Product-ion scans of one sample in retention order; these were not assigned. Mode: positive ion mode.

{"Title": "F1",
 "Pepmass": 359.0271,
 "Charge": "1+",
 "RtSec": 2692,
 "mz_values": [219.184, 246.150, 271.044, 274.971, 282.331, 295.173, 296.215, 299.032, 301.187, 313.256, 314.205, 315.006, 317.145, 323.312, 340.339, 341.337, 342.354, 343.287],
 "intensity_values": [112, 141, 219, 228, 136, 195, 318, 149, 163, 634, 865, 121, 410, 112, 257, 999, 233, 113]}

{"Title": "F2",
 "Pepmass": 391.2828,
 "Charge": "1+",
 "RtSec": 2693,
 "mz_values": [71.092, 113.075, 148.956, 167.034, 260.282, 261.103, 279.103, 373.381],
 "intensity_values": [109, 308, 998, 194, 47, 205, 999, 81]}

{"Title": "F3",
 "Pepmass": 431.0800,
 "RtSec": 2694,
 "mz_values": [98.984, 149.044, 150.043, 151.041, 167.055, 169.051, 225.042, 227.039, 326.983, 341.017, 342.017, 343.015, 344.994, 359.027, 360.028, 361.025],
 "intensity_values": [133, 479, 70, 161, 121, 32, 62, 52, 110, 116, 162, 550, 46, 208, 247, 999]}

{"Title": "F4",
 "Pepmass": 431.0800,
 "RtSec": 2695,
 "mz_values": [341.015, 342.052, 343.011, 361.000],
 "intensity_values": [205, 312, 999, 31]}

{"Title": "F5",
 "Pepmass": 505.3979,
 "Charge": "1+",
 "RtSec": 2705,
 "mz_values": [281.156, 282.028, 283.050, 333.143, 400.873, 417.433, 429.278, 431.366, 442.250, 445.243, 447.151, 459.289, 460.305, 470.251, 486.815, 487.511, 488.269, 497.250],
 "intensity_values": [266, 123, 198, 127, 109, 174, 133, 120, 237, 123, 400, 258, 999, 137, 223, 905, 545, 153]}

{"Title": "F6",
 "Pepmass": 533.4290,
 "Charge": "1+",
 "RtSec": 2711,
 "mz_values": [174.125, 339.343, 375.365, 377.293, 403.378, 434.190, 445.362, 459.222, 469.178, 470.178, 471.578, 475.184, 487.722, 488.353, 497.481, 515.480, 516.456, 524.778],
 "intensity_values": [52, 57, 67, 62, 65, 50, 73, 79, 53, 84, 50, 180, 109, 596, 53, 999, 266, 73]}

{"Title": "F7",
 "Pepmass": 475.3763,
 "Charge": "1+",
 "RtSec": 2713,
 "mz_values": [85.057, 113.078, 141.028, 148.999, 155.046, 167.037, 169.027, 289.070, 303.022, 307.092, 316.114, 317.112, 321.189, 335.179, 412.356, 415.208, 419.274, 457.284],
 "intensity_values": [299, 267, 779, 167, 564, 73, 434, 999, 822, 623, 66, 691, 341, 378, 67, 47, 179, 144]}

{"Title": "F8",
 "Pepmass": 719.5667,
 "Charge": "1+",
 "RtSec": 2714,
 "mz_values": [184.007, 185.015, 702.637],
 "intensity_values": [999, 174, 258]}

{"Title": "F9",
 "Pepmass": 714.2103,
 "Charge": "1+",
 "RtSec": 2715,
 "mz_values": [267.105, 355.041, 371.092, 373.052, 531.449, 573.542, 615.624, 616.615, 651.197, 654.724, 655.484, 656.461, 669.503, 695.733, 696.617],
 "intensity_values": [56, 630, 999, 32, 97, 42, 75, 35, 51, 177, 565, 54, 62, 49, 117]}

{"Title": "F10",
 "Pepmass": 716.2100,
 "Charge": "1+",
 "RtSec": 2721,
 "mz_values": [184.050, 355.084, 356.132, 357.172, 371.120, 372.156, 373.162, 429.151, 445.231, 532.555, 575.621, 618.656, 656.500, 657.536, 667.182, 681.256, 697.834, 698.673],
 "intensity_values": [977, 532, 371, 479, 875, 493, 999, 409, 121, 100, 282, 129, 633, 455, 282, 211, 202, 233]}

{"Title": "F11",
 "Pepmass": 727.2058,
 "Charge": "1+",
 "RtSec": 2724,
 "mz_values": [183.994, 543.450, 544.557, 548.507, 561.439, 562.408, 628.595, 629.645, 667.440, 668.512, 669.473, 681.539, 682.508, 709.672, 710.693],
 "intensity_values": [54, 147, 120, 32, 51, 35, 34, 153, 999, 601, 44, 410, 917, 67, 32]}

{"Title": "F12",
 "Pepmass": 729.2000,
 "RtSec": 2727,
 "mz_values": [184.007, 184.973, 537.559, 544.503, 545.552, 571.397, 577.468, 588.655, 630.636, 631.618, 668.713, 669.489, 670.478, 683.567, 684.575, 710.738, 711.563],
 "intensity_values": [999, 56, 31, 47, 32, 34, 30, 59, 151, 113, 92, 290, 234, 125, 169, 93, 135]}

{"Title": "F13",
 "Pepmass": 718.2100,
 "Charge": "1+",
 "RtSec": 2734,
 "mz_values": [184.025, 357.148, 371.233, 372.188, 373.170, 374.221, 375.169, 447.244, 533.495, 577.646, 619.650, 620.610, 655.227, 657.717, 669.241, 699.782, 700.632, 701.676],
 "intensity_values": [999, 223, 99, 127, 389, 95, 118, 78, 114, 126, 131, 121, 68, 74, 77, 130, 240, 66]}

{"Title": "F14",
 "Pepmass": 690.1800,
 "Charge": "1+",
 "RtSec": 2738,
 "mz_values": [184.051, 185.099, 355.103, 356.208, 357.083, 358.119, 359.168, 371.129, 372.118, 373.130, 374.117, 375.149, 505.474, 548.705, 549.550, 671.744, 672.736],
 "intensity_values": [999, 71, 69, 126, 248, 152, 119, 131, 193, 628, 305, 425, 45, 99, 130, 125, 140]}

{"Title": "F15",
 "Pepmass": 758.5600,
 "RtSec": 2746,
 "mz_values": [184.043, 185.003, 185.991, 281.027, 340.978, 429.171, 503.196, 699.600, 740.740, 758.564],
 "intensity_values": [999, 201, 92, 130, 30, 65, 141, 47, 35, 166]}

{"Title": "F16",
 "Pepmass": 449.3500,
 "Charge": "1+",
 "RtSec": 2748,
 "mz_values": [86.094, 100.085, 141.104, 142.113, 143.098, 148.992, 150.005, 289.064, 290.180, 291.164, 307.263, 308.192, 309.192, 391.370, 404.340, 430.827, 431.446, 432.897],
 "intensity_values": [134, 108, 865, 579, 181, 69, 80, 264, 999, 988, 60, 282, 339, 76, 151, 81, 287, 345]}

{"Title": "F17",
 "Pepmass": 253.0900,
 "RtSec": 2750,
 "mz_values": [100.120, 123.138, 125.072, 137.088, 151.173, 165.202, 167.079, 168.971, 175.062, 179.173, 193.046, 194.999, 197.140, 207.164, 209.123, 210.963, 217.144, 235.205],
 "intensity_values": [48, 41, 38, 49, 38, 47, 43, 107, 36, 59, 200, 659, 52, 99, 36, 999, 315, 996]}

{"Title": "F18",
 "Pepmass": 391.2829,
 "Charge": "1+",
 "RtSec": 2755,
 "mz_values": [113.106, 148.919, 166.969, 260.324, 261.082, 279.098, 373.272],
 "intensity_values": [301, 921, 205, 41, 177, 999, 57]}

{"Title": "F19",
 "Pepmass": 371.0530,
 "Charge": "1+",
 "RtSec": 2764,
 "mz_values": [128.980, 146.983, 195.014, 241.109, 259.131, 295.017, 310.947, 328.977, 353.093, 355.074, 355.908],
 "intensity_values": [49, 47, 145, 51, 176, 64, 55, 507, 123, 999, 32]}

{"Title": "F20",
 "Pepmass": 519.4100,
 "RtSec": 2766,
 "mz_values": [195.168, 255.029, 281.003, 387.233, 407.352, 445.269, 456.294, 459.139, 460.216, 461.460, 463.354, 473.458, 474.330, 475.274, 500.477, 501.439, 502.444, 503.282],
 "intensity_values": [60, 62, 144, 93, 60, 84, 120, 113, 72, 132, 69, 61, 456, 70, 159, 999, 290, 291]}

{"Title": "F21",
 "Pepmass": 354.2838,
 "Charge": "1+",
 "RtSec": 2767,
 "mz_values": [103.053, 175.077, 267.000, 336.378, 337.237],
 "intensity_values": [999, 719, 159, 69, 365]}

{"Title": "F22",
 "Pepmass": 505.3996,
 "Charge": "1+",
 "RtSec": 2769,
 "mz_values": [281.034, 282.046, 283.037, 341.391, 373.178, 417.226, 429.313, 442.345, 445.450, 446.465, 447.147, 459.416, 460.326, 462.473, 486.472, 487.526, 488.481, 489.258],
 "intensity_values": [93, 94, 128, 88, 67, 71, 62, 87, 309, 72, 140, 142, 530, 64, 87, 999, 324, 85]}

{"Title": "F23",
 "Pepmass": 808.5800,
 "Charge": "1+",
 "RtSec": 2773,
 "mz_values": [184.009, 184.999, 186.083, 623.541, 721.506, 749.659, 808.578],
 "intensity_values": [999, 217, 80, 258, 31, 53, 65]}

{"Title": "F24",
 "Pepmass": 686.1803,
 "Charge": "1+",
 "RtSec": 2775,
 "mz_values": [223.063, 225.042, 266.998, 281.050, 285.009, 297.082, 299.061, 341.017, 355.069, 359.028, 371.100, 429.088],
 "intensity_values": [482, 159, 34, 331, 207, 54, 453, 67, 999, 130, 42, 148]}

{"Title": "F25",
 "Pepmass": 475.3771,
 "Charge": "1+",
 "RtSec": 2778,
 "mz_values": [99.095, 113.064, 141.089, 148.934, 155.098, 169.139, 289.073, 301.894, 303.105, 307.162, 317.231, 321.283, 335.238, 412.238, 415.383, 419.312, 430.378, 457.426],
 "intensity_values": [344, 215, 567, 173, 361, 403, 999, 38, 653, 386, 660, 218, 237, 43, 39, 200, 46, 148]}

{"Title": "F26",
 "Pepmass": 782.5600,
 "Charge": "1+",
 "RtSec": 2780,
 "mz_values": [183.967, 184.950, 185.973, 565.568, 723.553, 764.635],
 "intensity_values": [999, 207, 103, 64, 127, 43]}

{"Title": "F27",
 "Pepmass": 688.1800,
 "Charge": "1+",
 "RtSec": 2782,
 "mz_values": [223.062, 224.062, 225.056, 281.050, 282.050, 283.048, 285.008, 287.004, 299.060, 300.062, 301.058, 355.068, 356.069, 357.066, 359.027, 361.022, 429.090, 431.087],
 "intensity_values": [702, 154, 291, 440, 187, 300, 258, 113, 604, 194, 399, 808, 456, 999, 102, 82, 86, 214]}

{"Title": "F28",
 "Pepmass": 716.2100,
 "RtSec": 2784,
 "mz_values": [184.097, 355.085, 356.065, 357.064, 371.164, 372.129, 373.090, 431.054, 573.620, 574.571, 575.560, 617.562, 656.579, 657.554, 666.977, 671.398, 697.724, 699.563],
 "intensity_values": [224, 321, 263, 370, 352, 154, 475, 114, 120, 280, 999, 99, 217, 120, 200, 80, 189, 76]}

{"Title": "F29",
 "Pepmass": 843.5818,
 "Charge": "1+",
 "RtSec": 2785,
 "mz_values": [184.039, 221.050, 518.354, 519.384, 583.602, 599.603, 624.859, 651.634, 656.710, 657.877, 658.611, 711.556, 758.585, 781.780, 783.610, 784.509, 825.651, 826.666],
 "intensity_values": [148, 181, 101, 167, 347, 123, 85, 103, 126, 195, 999, 93, 387, 103, 289, 83, 299, 181]}

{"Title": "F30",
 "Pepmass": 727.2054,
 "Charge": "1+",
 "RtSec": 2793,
 "mz_values": [339.236, 398.361, 543.500, 544.517, 586.624, 607.662, 628.606, 629.584, 664.617, 666.624, 667.493, 668.480, 669.515, 681.432, 682.454, 684.414, 708.743, 709.698],
 "intensity_values": [69, 54, 129, 138, 41, 79, 38, 268, 51, 93, 999, 571, 56, 91, 270, 34, 44, 115]}

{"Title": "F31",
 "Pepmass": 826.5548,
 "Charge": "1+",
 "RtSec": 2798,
 "mz_values": [184.040, 343.277, 571.112, 627.559, 641.618, 643.598, 702.685, 724.463, 725.651, 739.655, 740.599, 741.652, 767.427, 768.622, 781.683, 808.072, 808.672, 809.765],
 "intensity_values": [133, 42, 67, 999, 707, 63, 45, 53, 72, 69, 49, 282, 706, 156, 46, 44, 466, 135]}

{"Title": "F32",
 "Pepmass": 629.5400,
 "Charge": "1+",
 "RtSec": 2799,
 "mz_values": [189.123, 203.168, 215.129, 267.262, 269.289, 270.202, 271.255, 289.190, 341.233, 342.257, 343.255, 345.232, 373.253, 374.146, 397.322, 555.474, 611.414, 612.519],
 "intensity_values": [50, 86, 48, 71, 67, 65, 102, 153, 651, 999, 601, 438, 78, 64, 49, 80, 211, 125]}

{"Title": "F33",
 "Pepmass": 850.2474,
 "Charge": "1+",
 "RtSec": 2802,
 "mz_values": [221.998, 267.087, 281.022, 297.119, 340.992, 355.060, 371.106, 429.216, 445.139, 503.155, 519.260, 577.106, 593.181, 650.713, 748.643, 813.639, 814.706, 815.350],
 "intensity_values": [73, 75, 160, 57, 74, 710, 216, 201, 274, 238, 106, 156, 33, 62, 38, 62, 214, 999]}

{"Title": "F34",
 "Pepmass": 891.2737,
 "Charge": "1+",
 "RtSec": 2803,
 "mz_values": [265.096, 502.429, 527.619, 606.387, 607.262, 677.467, 705.728, 757.887, 790.698, 803.455, 830.678, 831.575, 832.781, 833.635, 854.613, 855.482, 859.641, 873.691],
 "intensity_values": [266, 262, 242, 552, 248, 292, 618, 320, 470, 414, 368, 319, 373, 296, 412, 492, 332, 999]}

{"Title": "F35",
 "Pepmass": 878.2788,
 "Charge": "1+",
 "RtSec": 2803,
 "mz_values": [222.965, 266.938, 281.003, 297.002, 340.974, 355.014, 371.024, 429.072, 445.081, 503.107, 519.151, 577.039, 791.471, 813.958, 815.168, 819.514],
 "intensity_values": [35, 113, 195, 43, 103, 999, 280, 212, 313, 271, 100, 153, 69, 40, 493, 32]}

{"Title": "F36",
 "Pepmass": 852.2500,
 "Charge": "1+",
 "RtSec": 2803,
 "mz_values": [280.975, 355.158, 356.029, 357.043, 371.146, 373.075, 431.148, 445.144, 446.172, 447.180, 503.207, 504.173, 505.106, 521.248, 579.124, 793.476, 816.549, 817.322],
 "intensity_values": [92, 382, 254, 226, 115, 103, 80, 91, 63, 98, 73, 62, 161, 78, 132, 60, 194, 999]}

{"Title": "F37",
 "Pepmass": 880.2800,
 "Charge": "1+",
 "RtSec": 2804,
 "mz_values": [280.999, 341.034, 355.048, 356.053, 357.041, 371.067, 373.093, 429.076, 430.128, 431.167, 445.247, 447.182, 503.171, 504.168, 505.195, 579.280, 793.530, 817.133],
 "intensity_values": [242, 135, 999, 517, 648, 272, 164, 138, 231, 222, 233, 326, 139, 175, 310, 164, 404, 952]}

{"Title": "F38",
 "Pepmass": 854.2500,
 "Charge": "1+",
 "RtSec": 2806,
 "mz_values": [355.084, 356.050, 357.041, 358.054, 359.028, 371.110, 373.057, 374.118, 431.137, 432.191, 433.114, 446.161, 447.207, 448.193, 505.199, 795.551, 817.893, 819.126],
 "intensity_values": [139, 168, 231, 116, 83, 47, 76, 50, 81, 45, 47, 43, 97, 47, 69, 81, 71, 999]}

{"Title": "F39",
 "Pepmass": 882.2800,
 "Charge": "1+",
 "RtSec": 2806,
 "mz_values": [281.089, 283.013, 355.048, 356.016, 357.017, 358.104, 359.115, 371.108, 372.148, 373.069, 447.041, 505.134, 507.166, 579.105, 794.559, 795.543, 818.139, 819.134],
 "intensity_values": [242, 201, 593, 780, 999, 502, 527, 220, 268, 251, 426, 302, 193, 192, 720, 635, 256, 759]}

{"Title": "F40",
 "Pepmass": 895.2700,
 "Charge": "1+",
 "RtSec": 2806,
 "mz_values": [525.340, 566.427, 615.293, 621.475, 639.462, 654.780, 710.595, 765.596, 807.738, 808.753, 810.796, 824.398, 836.901, 837.691, 838.584, 839.551, 866.736, 877.687],
 "intensity_values": [346, 325, 406, 457, 395, 334, 999, 466, 610, 443, 759, 371, 402, 873, 361, 393, 454, 842]}

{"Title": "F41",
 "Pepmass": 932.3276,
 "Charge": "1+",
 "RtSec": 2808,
 "mz_values": [251.289, 286.960, 288.048, 627.657, 628.513, 647.356, 648.273, 668.772, 676.444, 689.722, 701.140, 845.771, 847.531, 858.796, 872.844, 887.577, 896.525, 914.570],
 "intensity_values": [40, 999, 90, 328, 70, 105, 48, 57, 50, 48, 41, 110, 76, 46, 111, 42, 52, 296]}

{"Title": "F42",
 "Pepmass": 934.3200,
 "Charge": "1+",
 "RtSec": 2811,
 "mz_values": [286.991, 288.946, 490.211, 513.496, 624.251, 629.565, 674.517, 752.588, 785.684, 789.470, 793.644, 828.674, 872.441, 876.549, 898.145, 902.378, 916.639, 917.422],
 "intensity_values": [999, 128, 127, 114, 124, 780, 420, 182, 113, 226, 119, 292, 257, 541, 156, 159, 726, 146]}

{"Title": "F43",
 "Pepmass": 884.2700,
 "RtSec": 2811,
 "mz_values": [258.012, 354.948, 356.129, 357.108, 358.095, 359.014, 360.122, 373.100, 447.215, 627.516, 783.659, 796.601, 797.601, 820.386, 821.298, 823.587, 865.629, 866.546],
 "intensity_values": [207, 190, 172, 240, 237, 612, 134, 192, 147, 552, 179, 293, 999, 168, 464, 146, 204, 230]}

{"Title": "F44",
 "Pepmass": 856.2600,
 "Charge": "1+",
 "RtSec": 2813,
 "mz_values": [124.999, 184.072, 769.471],
 "intensity_values": [38, 999, 129]}

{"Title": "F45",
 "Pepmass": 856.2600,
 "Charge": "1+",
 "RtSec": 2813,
 "mz_values": [184.014, 671.586, 769.580, 796.572, 797.661, 821.123, 837.642, 838.596, 856.266],
 "intensity_values": [55, 10, 108, 11, 6, 13, 5, 5, 999]}

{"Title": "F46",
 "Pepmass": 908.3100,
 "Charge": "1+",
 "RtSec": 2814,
 "mz_values": [283.023, 287.045, 340.994, 429.159, 431.119, 625.378, 626.873, 628.637, 647.557, 723.460, 726.626, 778.543, 820.573, 821.687, 849.620, 850.682, 889.689, 890.588],
 "intensity_values": [154, 283, 171, 197, 229, 147, 156, 331, 237, 155, 159, 172, 234, 224, 170, 229, 218, 999]}

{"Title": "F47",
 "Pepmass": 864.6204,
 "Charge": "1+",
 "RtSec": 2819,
 "mz_values": [109.101, 120.966, 125.000, 146.981, 184.072, 207.997, 222.013, 237.988, 574.491, 595.471, 596.470, 621.481, 665.509, 720.462, 747.978, 771.626, 779.538, 806.507],
 "intensity_values": [33, 84, 38, 294, 999, 188, 107, 127, 55, 34, 193, 73, 103, 122, 33, 38, 51, 128]}

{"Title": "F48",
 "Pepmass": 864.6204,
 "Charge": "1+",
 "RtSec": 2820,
 "mz_values": [183.969, 280.983, 355.051, 445.156, 623.607, 665.568, 679.653, 723.694, 726.602, 763.637, 777.577, 779.561, 801.665, 804.723, 805.589, 806.530, 828.671, 846.758],
 "intensity_values": [77, 69, 177, 69, 76, 316, 843, 137, 132, 97, 154, 999, 74, 304, 332, 578, 94, 332]}

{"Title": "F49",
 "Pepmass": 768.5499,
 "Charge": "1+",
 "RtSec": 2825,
 "mz_values": [183.983, 627.576, 708.536, 709.494, 725.497, 750.615],
 "intensity_values": [999, 179, 78, 247, 149, 61]}

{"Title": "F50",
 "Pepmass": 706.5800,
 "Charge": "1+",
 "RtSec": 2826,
 "mz_values": [184.073, 185.076, 186.077],
 "intensity_values": [999, 265, 209]}

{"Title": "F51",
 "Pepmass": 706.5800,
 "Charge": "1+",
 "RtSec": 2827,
 "mz_values": [184.015, 184.991, 185.987, 186.977, 688.614],
 "intensity_values": [999, 358, 272, 36, 186]}

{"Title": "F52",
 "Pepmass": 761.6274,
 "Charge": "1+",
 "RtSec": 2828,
 "mz_values": [184.032, 185.011, 281.140, 505.328, 523.355, 576.608, 578.574, 620.542, 621.757, 633.157, 701.669, 702.527, 703.493, 718.528, 725.636, 742.711, 743.630, 744.416],
 "intensity_values": [999, 205, 31, 33, 53, 109, 38, 273, 36, 32, 43, 240, 40, 270, 78, 39, 188, 36]}

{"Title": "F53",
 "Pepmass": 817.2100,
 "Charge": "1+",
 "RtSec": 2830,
 "mz_values": [184.075, 185.076, 518.244, 631.590, 632.621, 633.510, 645.570, 675.568, 676.596, 731.717, 757.590, 758.566, 759.683, 780.725, 781.635, 798.771, 799.749, 800.758],
 "intensity_values": [856, 93, 224, 540, 541, 90, 130, 443, 203, 103, 609, 285, 120, 125, 191, 999, 566, 150]}

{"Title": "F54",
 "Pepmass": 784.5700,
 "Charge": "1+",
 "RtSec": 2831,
 "mz_values": [183.990, 184.980, 186.015, 643.616, 724.576, 725.536, 726.619, 766.632],
 "intensity_values": [999, 220, 78, 43, 45, 112, 258, 35]}

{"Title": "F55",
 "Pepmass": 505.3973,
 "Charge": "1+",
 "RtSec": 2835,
 "mz_values": [184.034, 221.164, 281.164, 282.075, 283.114, 343.061, 416.160, 417.080, 418.143, 431.399, 445.536, 447.276, 460.270, 461.398, 473.713, 487.448, 488.482, 489.375],
 "intensity_values": [90, 142, 237, 108, 416, 114, 94, 370, 89, 82, 95, 154, 392, 91, 90, 999, 199, 101]}

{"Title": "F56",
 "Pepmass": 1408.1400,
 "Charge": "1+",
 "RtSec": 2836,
 "mz_values": [703.668, 704.646, 705.644, 718.711, 886.745, 887.733, 888.724],
 "intensity_values": [599, 999, 564, 41, 300, 695, 554]}

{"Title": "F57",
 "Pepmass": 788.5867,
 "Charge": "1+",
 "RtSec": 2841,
 "mz_values": [183.986, 603.554, 604.345, 647.502, 729.558, 730.608, 745.519, 770.113, 770.715],
 "intensity_values": [372, 999, 42, 484, 64, 124, 35, 58, 129]}

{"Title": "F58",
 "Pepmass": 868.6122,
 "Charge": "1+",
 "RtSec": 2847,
 "mz_values": [257.997, 324.244, 564.395, 584.176, 611.612, 683.652, 693.796, 725.694, 767.706, 770.614, 781.590, 783.580, 808.900, 809.655, 810.664, 836.555, 849.859, 850.776],
 "intensity_values": [398, 62, 76, 99, 517, 999, 65, 216, 147, 73, 139, 63, 110, 75, 179, 93, 72, 391]}

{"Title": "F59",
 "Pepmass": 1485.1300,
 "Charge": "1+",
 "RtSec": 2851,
 "mz_values": [703.584, 704.618, 781.805, 782.614, 796.585, 885.778, 964.938, 965.690, 966.725],
 "intensity_values": [515, 45, 63, 879, 100, 32, 132, 999, 32]}

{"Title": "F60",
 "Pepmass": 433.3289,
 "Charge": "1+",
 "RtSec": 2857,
 "mz_values": [85.087, 99.105, 127.019, 141.028, 148.917, 210.978, 274.275, 275.054, 289.127, 293.202, 307.102, 318.947, 320.860, 322.897, 370.296, 415.268, 416.282, 433.324],
 "intensity_values": [309, 214, 556, 682, 197, 60, 93, 999, 983, 293, 244, 86, 506, 320, 52, 260, 117, 51]}

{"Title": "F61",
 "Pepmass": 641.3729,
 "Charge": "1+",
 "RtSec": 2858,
 "mz_values": [194.955, 283.216, 335.135, 355.278, 368.977, 456.447, 496.565, 560.569, 577.925, 578.609, 581.482, 582.498, 583.497, 596.582, 605.576, 606.610, 623.647, 624.573],
 "intensity_values": [999, 99, 87, 646, 95, 120, 83, 101, 205, 194, 169, 247, 350, 228, 103, 75, 457, 276]}

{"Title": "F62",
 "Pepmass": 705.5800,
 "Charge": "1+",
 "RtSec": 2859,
 "mz_values": [124.999, 184.072, 185.076, 186.077],
 "intensity_values": [35, 999, 260, 116]}

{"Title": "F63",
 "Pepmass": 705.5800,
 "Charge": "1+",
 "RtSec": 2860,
 "mz_values": [184.023, 185.042, 186.056, 687.628],
 "intensity_values": [999, 330, 144, 181]}

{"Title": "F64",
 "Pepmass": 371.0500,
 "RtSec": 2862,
 "mz_values": [128.977, 147.034, 194.990, 241.181, 259.122, 294.959, 311.018, 328.995, 352.297, 353.127, 355.071],
 "intensity_values": [80, 68, 168, 70, 233, 82, 71, 677, 32, 174, 999]}

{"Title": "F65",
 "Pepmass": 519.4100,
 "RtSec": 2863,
 "mz_values": [264.329, 281.099, 420.211, 443.365, 447.258, 459.443, 460.411, 461.250, 463.444, 473.454, 474.401, 475.296, 478.419, 483.395, 499.821, 501.332, 502.477, 503.201],
 "intensity_values": [49, 55, 58, 46, 47, 89, 155, 137, 49, 54, 249, 60, 42, 64, 49, 887, 999, 145]}

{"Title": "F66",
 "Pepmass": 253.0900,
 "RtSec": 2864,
 "mz_values": [99.130, 123.092, 137.020, 139.086, 141.053, 169.063, 175.020, 177.131, 193.099, 194.942, 197.169, 207.145, 210.914, 217.196, 217.937, 235.137, 236.254],
 "intensity_values": [40, 57, 57, 38, 35, 40, 40, 44, 235, 573, 86, 125, 813, 277, 36, 999, 40]}

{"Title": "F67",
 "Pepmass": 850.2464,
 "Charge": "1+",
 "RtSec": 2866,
 "mz_values": [184.056, 267.043, 281.072, 340.948, 355.009, 371.118, 429.156, 445.134, 503.174, 577.151, 593.205, 665.542, 763.554, 790.795, 813.664, 815.145, 831.817, 832.699],
 "intensity_values": [75, 54, 90, 58, 516, 228, 197, 202, 150, 104, 61, 88, 85, 92, 79, 999, 70, 96]}

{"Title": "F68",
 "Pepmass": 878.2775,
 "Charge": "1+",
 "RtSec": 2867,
 "mz_values": [223.098, 266.983, 281.065, 297.088, 341.013, 355.076, 371.156, 429.130, 445.100, 503.106, 519.150, 577.097, 695.405, 791.613, 815.118, 818.313, 819.547, 860.727],
 "intensity_values": [55, 85, 232, 67, 88, 999, 264, 163, 245, 230, 84, 154, 84, 84, 483, 83, 232, 77]}

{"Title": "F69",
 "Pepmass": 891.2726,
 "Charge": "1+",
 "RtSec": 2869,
 "mz_values": [551.539, 565.629, 631.671, 683.677, 705.605, 706.587, 725.723, 803.714, 804.578, 805.604, 806.676, 832.730, 855.614, 857.560, 859.295, 872.736, 873.535, 874.752],
 "intensity_values": [251, 233, 259, 338, 727, 877, 309, 403, 278, 517, 298, 527, 621, 240, 584, 467, 999, 438]}

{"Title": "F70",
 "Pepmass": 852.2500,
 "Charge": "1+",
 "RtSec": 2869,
 "mz_values": [184.030, 355.093, 356.164, 357.101, 372.130, 431.200, 445.243, 446.327, 447.172, 579.282, 602.346, 667.592, 765.492, 793.647, 816.364, 817.336, 833.888, 834.832],
 "intensity_values": [82, 381, 247, 247, 105, 85, 124, 130, 110, 78, 82, 134, 80, 274, 292, 999, 93, 227]}

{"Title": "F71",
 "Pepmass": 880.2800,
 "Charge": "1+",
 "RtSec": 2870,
 "mz_values": [281.211, 355.080, 356.202, 357.136, 371.227, 372.148, 429.082, 504.337, 505.234, 635.732, 636.689, 793.509, 817.275, 820.667, 821.703, 835.789, 861.905, 862.778],
 "intensity_values": [150, 599, 337, 370, 122, 167, 146, 124, 134, 145, 471, 999, 445, 352, 151, 187, 243, 483]}

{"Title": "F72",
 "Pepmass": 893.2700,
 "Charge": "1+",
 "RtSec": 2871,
 "mz_values": [608.111, 629.702, 630.551, 685.789, 707.752, 708.764, 725.681, 748.047, 753.748, 757.650, 760.386, 775.738, 782.628, 811.722, 833.607, 834.577, 874.845, 875.723],
 "intensity_values": [348, 419, 563, 323, 321, 720, 308, 257, 478, 303, 258, 285, 313, 366, 597, 357, 999, 785]}

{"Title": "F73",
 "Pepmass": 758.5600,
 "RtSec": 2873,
 "mz_values": [184.028, 185.027, 186.026, 281.018, 429.163, 503.104, 699.546],
 "intensity_values": [999, 223, 70, 106, 70, 100, 65]}

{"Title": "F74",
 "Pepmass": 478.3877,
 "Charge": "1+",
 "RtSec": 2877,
 "mz_values": [94.956, 97.064, 100.112, 123.117, 125.967, 127.074, 149.023, 151.108, 158.048, 169.086, 184.073, 199.027, 279.778, 280.332],
 "intensity_values": [248, 345, 999, 284, 249, 282, 302, 285, 271, 337, 852, 282, 270, 248]}

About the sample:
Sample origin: Mus musculus
MS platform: LTQ Orbitrap Velos
Material: lung
Time: 4 days
Method: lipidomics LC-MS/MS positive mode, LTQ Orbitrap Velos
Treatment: mock infection (PBS)
Data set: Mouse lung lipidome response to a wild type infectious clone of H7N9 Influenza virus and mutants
